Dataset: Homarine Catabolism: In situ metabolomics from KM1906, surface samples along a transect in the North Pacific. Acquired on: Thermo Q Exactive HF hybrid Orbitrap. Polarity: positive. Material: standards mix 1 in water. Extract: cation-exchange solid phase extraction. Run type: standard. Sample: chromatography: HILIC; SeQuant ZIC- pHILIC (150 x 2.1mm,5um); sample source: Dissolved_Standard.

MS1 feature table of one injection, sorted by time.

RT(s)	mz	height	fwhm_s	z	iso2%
159	509.186	3.6e4	34	-	-
159	248.105	3.3e4	30	-	-
160	460.194	3.3e4	27	-	-
160	60.058	3.1e4	11	-	-
160	425.267	2.9e4	228	-	-
160	68.050	2.5e4	10	-	-
161	288.067	8.8e4	32	-	-
161	123.965	4.5e4	39	-	-
161	188.958	2.9e4	93	-	-
161	513.179	2.7e4	26	-	-
161	218.212	2.7e4	80	-	-
161	104.037	2.6e4	27	-	-
161	411.990	4.7e4	60	-	-
162	150.128	2.5e4	22	-	-
162	264.160	2.4e4	20	-	-
163	164.107	2.4e4	8	-	-
164	81.034	6.7e4	32	-	-
164	117.055	6.7e4	33	-	-
164	250.109	3.9e4	30	-	-
164	290.133	3.4e4	31	-	-
164	257.153	3.3e4	21	-	-
165	128.054	6.2e4	34	-	-
165	529.153	2.6e4	30	-	-
166	476.168	5.5e4	25	-	-
166	111.081	2.6e4	54	-	-
167	271.088	5.0e4	37	-	-
167	451.026	2.8e4	41	-	-
167	454.373	2.4e4	17	-	-
168	99.045	5.1e4	29	-	-
168	169.002	4.9e4	198	-	-
168	82.053	2.7e4	95	-	-
168	268.155	2.4e4	31	-	-
169	288.156	3.6e4	29	-	-
169	60.058	2.6e4	12	-	-
171	491.197	3.1e4	24	-	-
172	485.189	3.8e4	29	-	-
172	200.238	2.4e4	12	-	-
174	167.987	2.5e4	7	-	-
176	312.230	4.0e4	63	-	-
176	167.093	3.4e4	35	-	-
176	158.081	2.6e4	18	-	-
176	81.071	2.5e4	54	-	-
177	112.096	2.8e4	22	-	-
178	250.051	3.9e4	57	-	-
180	154.123	2.9e4	62	-	-
184	185.154	2.4e4	13	-	-
185	169.123	3.1e4	88	-	-
185	77.039	3.0e4	29	-	-
186	336.327	9.0e4	251	-	-
186	399.395	3.5e4	22	-	-
186	258.207	3.5e4	216	-	-
186	354.337	3.1e4	17	-	-
186	170.998	2.4e4	7	-	-
187	340.148	2.8e4	60	-	-
189	250.094	2.7e4	28	-	-
189	60.058	2.6e4	28	-	-
189	384.979	2.5e4	62	-	-
191	110.072	5.6e4	45	-	-
193	211.097	2.9e4	77	-	-
194	107.061	3.9e4	28	-	-
194	84.056	3.1e4	20	-	-
194	108.045	2.8e4	86	-	-
195	96.056	4.6e4	19	-	-
195	120.056	4.4e4	9	-	-
195	180.102	2.9e4	80	-	-
195	84.081	2.8e4	105	-	-
195	121.040	2.5e4	48	-	-
195	120.081	2.4e4	4	-	-
198	193.134	2.7e4	77	-	-
199	318.301	2.5e4	66	-	-
199	150.128	2.4e4	31	-	-
200	337.330	2.7e4	59	-	-
200	297.243	2.5e4	57	-	-
202	216.160	2.6e4	51	-	-
202	158.118	2.4e4	71	-	-
203	366.374	2.9e4	38	-	-
204	124.040	4.3e4	28	-	-
204	112.095	2.4e4	19	-	-
206	73.077	8.5e4	7	-	-
206	269.211	2.7e4	89	-	-
206	158.081	2.5e4	23	-	-
207	125.082	2.7e4	85	-	-
211	172.061	5.0e4	46	-	-
211	112.980	4.9e4	57	-	-
211	143.107	2.6e4	86	-	-
211	139.076	2.4e4	29	-	-
212	355.369	2.4e4	15	-	-
213	144.928	2.7e4	52	-	-
213	105.070	2.6e4	51	-	-
215	268.155	3.1e4	31	-	-
216	150.113	4.5e4	34	-	-
216	101.060	2.9e4	90	-	-
216	246.170	2.7e4	42	-	-
217	60.057	2.7e4	30	-	-
218	203.103	7.0e4	50	-	-
218	272.259	2.4e4	19	-	-
221	225.085	3.1e4	52	-	-
221	198.149	2.8e4	77	-	-
222	248.161	4.9e4	26	-	-
223	382.130	3.3e4	69	-	-
223	272.222	2.7e4	34	-	-
223	138.092	2.6e4	41	-	-
225	256.166	2.9e4	67	-	-
225	262.144	2.6e4	92	-	-
226	284.295	3.4e4	53	-	-
227	65.027	2.6e4	12	-	-
227	126.092	2.6e4	9	-	-
228	709.516	4.1e4	9	-	-
228	261.243	2.8e4	96	-	-
228	157.123	2.6e4	73	-	-
228	121.102	2.5e4	18	-	-
228	153.128	2.5e4	25	-	-
229	245.194	4.3e4	104	-	-
229	228.233	4.0e4	71	-	-
229	257.267	2.9e4	7	-	-
229	242.175	2.8e4	10	-	-
230	220.133	9.4e4	164	-	-
230	193.159	3.1e4	26	-	-
230	437.375	3.1e4	89	-	-
230	208.021	2.6e4	25	-	-
231	315.301	6.8e4	28	-	-
231	208.935	4.5e4	71	-	-
231	115.076	2.9e4	105	-	-
231	154.086	2.8e4	65	-	-
231	389.216	2.7e4	9	-	-
232	140.986	2.8e4	138	-	-
233	447.348	2.7e4	92	-	-
234	399.251	3.3e4	51	-	-
234	123.117	3.1e4	22	-	-
234	198.149	2.9e4	4	-	-
234	91.042	3.4e4	98	-	-
234	302.306	3.2e4	87	-	-
234	81.071	2.8e4	17	-	-
234	416.374	2.6e4	64	-	-
234	327.078	2.6e4	19	-	-
235	680.481	6.0e4	33	-	-
235	186.953	5.7e4	162	-	-
235	371.327	3.8e4	26	-	-
235	369.135	3.4e4	93	-	-
235	155.118	3.4e4	26	-	-
235	258.280	2.8e4	35	-	-
235	356.280	2.6e4	81	-	-
235	169.123	2.5e4	6	-	-
235	139.076	2.5e4	12	-	-
236	60.058	3.9e4	27	-	-
236	521.360	3.5e4	80	-	-
236	432.388	2.9e4	95	-	-
237	211.108	2.8e4	49	-	-
238	438.379	4.0e4	14	-	-
238	243.207	3.8e4	20	-	-
238	399.395	2.8e4	31	-	-
238	125.083	2.5e4	9	-	-
238	369.429	2.4e4	21	-	-
239	89.060	3.4e4	6	-	-
239	88.022	2.8e4	19	-	-
239	126.067	2.7e4	29	-	-
239	236.917	2.7e4	5	-	-
240	256.264	1.0e5	244	-	-
240	234.185	4.9e4	88	-	-
240	294.207	4.3e4	25	-	-
240	536.167	3.4e4	21	-	-
240	192.889	3.4e4	5	-	-
240	158.118	2.9e4	6	-	-
240	138.092	2.8e4	5	-	-
241	292.015	4.9e4	12	-	-
241	437.347	2.9e4	78	-	-
241	294.952	2.9e4	54	-	-
241	101.060	2.5e4	13	-	-
241	93.070	2.4e4	11	-	-
242	203.139	6.4e4	247	-	-
242	150.078	4.4e4	5	-	-
242	142.087	2.7e4	11	-	-
243	176.030	1.2e5	38	-	-
243	241.155	1.1e5	261	-	-
243	115.087	7.1e4	15	-	-
243	93.045	3.8e4	21	-	-
243	681.485	3.3e4	74	-	-
243	182.118	2.4e4	9	-	-
244	454.373	3.7e4	52	-	-
244	185.154	3.2e4	58	-	-
244	239.149	3.1e4	21	-	-
244	190.958	3.1e4	6	-	-
244	191.111	3.6e4	29	-	-
244	239.129	3.5e4	6	-	-
244	128.107	3.5e4	7	-	-
244	154.123	3.3e4	14	-	-
245	114.055	4.8e4	25	-	-
245	359.205	2.9e4	97	-	-
245	123.117	2.6e4	7	-	-
246	164.971	6.6e4	13	-	-
246	273.127	5.8e4	20	-	-
246	334.311	3.1e4	77	-	-
247	475.298	6.3e4	79	-	-
247	384.979	3.0e4	24	-	-
247	198.149	2.9e4	12	-	-
248	272.970	7.8e4	110	-	-
248	439.354	4.4e4	19	-	-
248	330.264	4.1e4	9	-	-
248	105.070	3.1e4	22	-	-
249	420.333	5.0e4	9	-	-
